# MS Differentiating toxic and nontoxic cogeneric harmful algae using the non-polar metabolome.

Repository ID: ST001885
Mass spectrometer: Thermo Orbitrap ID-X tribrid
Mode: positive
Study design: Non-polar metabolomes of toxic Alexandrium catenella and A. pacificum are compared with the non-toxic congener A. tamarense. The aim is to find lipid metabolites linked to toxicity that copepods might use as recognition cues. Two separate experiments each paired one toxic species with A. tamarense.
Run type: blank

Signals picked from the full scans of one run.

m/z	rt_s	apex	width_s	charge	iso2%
905.680	47	4.2e5	4	1	-
173.449	47	4.1e5	4	-	-
738.448	47	3.6e5	4	-	-
753.472	47	3.4e5	6	-	-
694.422	47	3.4e5	5	-	-
370.735	47	3.4e5	3	-	-
489.816	47	3.3e5	4	-	-
504.320	47	2.8e5	4	-	-
622.399	47	2.7e5	3	-	-
236.079	47	2.7e5	2	-	-
208.110	47	2.4e5	3	-	-
842.026	47	2.3e5	4	-	-
604.354	47	2.3e5	4	-	-
253.063	47	2.3e5	4	-	-
328.197	47	2.3e5	3	-	-
221.021	47	2.0e5	3	-	-
526.834	47	2.0e5	4	-	-
560.328	47	1.9e5	3	-	-
696.538	47	5.3e5	3	-	-
386.239	47	4.2e5	3	-	-
518.317	47	4.2e5	3	-	-
650.396	47	4.0e5	5	1	-
342.212	47	4.0e5	3	-	-
358.244	47	4.0e5	2	-	-
566.428	47	3.9e5	4	-	-
548.364	47	3.8e5	4	-	-
474.291	47	3.5e5	3	-	-
592.390	47	3.4e5	3	-	-
430.265	47	3.4e5	4	-	-
475.325	47	3.1e5	2	-	-
200.145	47	2.9e5	3	-	-
194.118	47	2.4e5	27	-	-
400.254	47	2.3e5	3	-	-
326.217	48	4.7e5	3	-	-
356.228	48	3.5e5	3	-	-
636.416	48	2.4e5	3	-	-
554.464	48	2.1e5	3	-	-
312.202	48	1.8e5	2	-	-
314.217	48	1.7e5	3	-	-
310.038	48	1.6e5	5	-	-
414.270	48	1.4e5	4	-	-
622.401	48	1.4e5	2	-	-
314.280	49	4.6e5	3	-	-
331.259	49	4.6e5	3	1	-
195.062	49	4.1e5	3	-	-
540.448	49	2.9e5	3	-	-
370.244	49	2.1e5	3	-	-
328.296	49	2.0e5	3	-	-
185.096	49	2.0e5	7	-	-
514.322	49	2.0e5	2	-	-
441.344	49	1.9e5	3	-	-
558.348	49	1.7e5	3	-	-
318.191	49	1.7e5	4	-	-
310.195	49	1.5e5	3	-	-
724.469	49	1.5e5	2	-	-
386.275	49	1.3e5	3	-	-
284.047	49	1.3e5	6	-	-
494.975	49	1.2e5	2	-	-
822.506	49	7.9e4	3	-	-
468.977	49	7.3e4	2	-	-
724.570	49	4.8e5	4	-	-
242.000	49	2.2e5	4	-	-
209.201	49	1.9e5	3	-	-
646.401	49	1.8e5	3	-	-
602.375	49	1.7e5	3	-	-
778.479	49	1.5e5	2	-	-
252.134	49	1.4e5	3	-	-
690.427	49	1.4e5	3	-	-
261.031	49	1.1e5	2	-	-
734.453	49	1.1e5	4	-	-
225.209	49	9.5e4	4	-	-
265.016	49	9.4e4	3	-	-
269.138	49	9.4e4	4	-	-
265.144	49	7.6e4	5	-	-
193.143	49	7.6e4	4	-	-
274.201	49	7.5e4	4	-	-
329.243	49	7.2e4	3	-	-
572.364	49	6.7e4	3	-	-
170.066	50	4.5e5	7	1	-
314.196	50	2.2e5	3	-	-
386.217	50	9.7e4	4	-	-
288.181	50	9.1e4	4	-	-
430.243	50	6.6e4	6	-	-
489.290	50	4.6e5	2	1	-
358.222	50	1.5e5	6	-	-
356.264	50	1.3e5	3	-	-
400.290	50	1.1e5	4	-	-
360.202	50	1.1e5	4	-	-
432.259	50	9.9e4	5	-	-
283.154	50	9.3e4	4	-	-
376.233	50	8.5e4	4	-	-
718.458	50	7.7e4	5	-	-
426.270	50	6.9e4	2	-	-
386.254	51	2.5e5	8	-	-
344.207	51	2.3e5	4	-	-
360.238	51	2.2e5	4	-	-
372.238	51	1.8e5	5	1	-
404.264	51	1.8e5	4	-	-
356.243	51	1.7e5	6	-	-
329.161	51	1.6e5	4	-	-
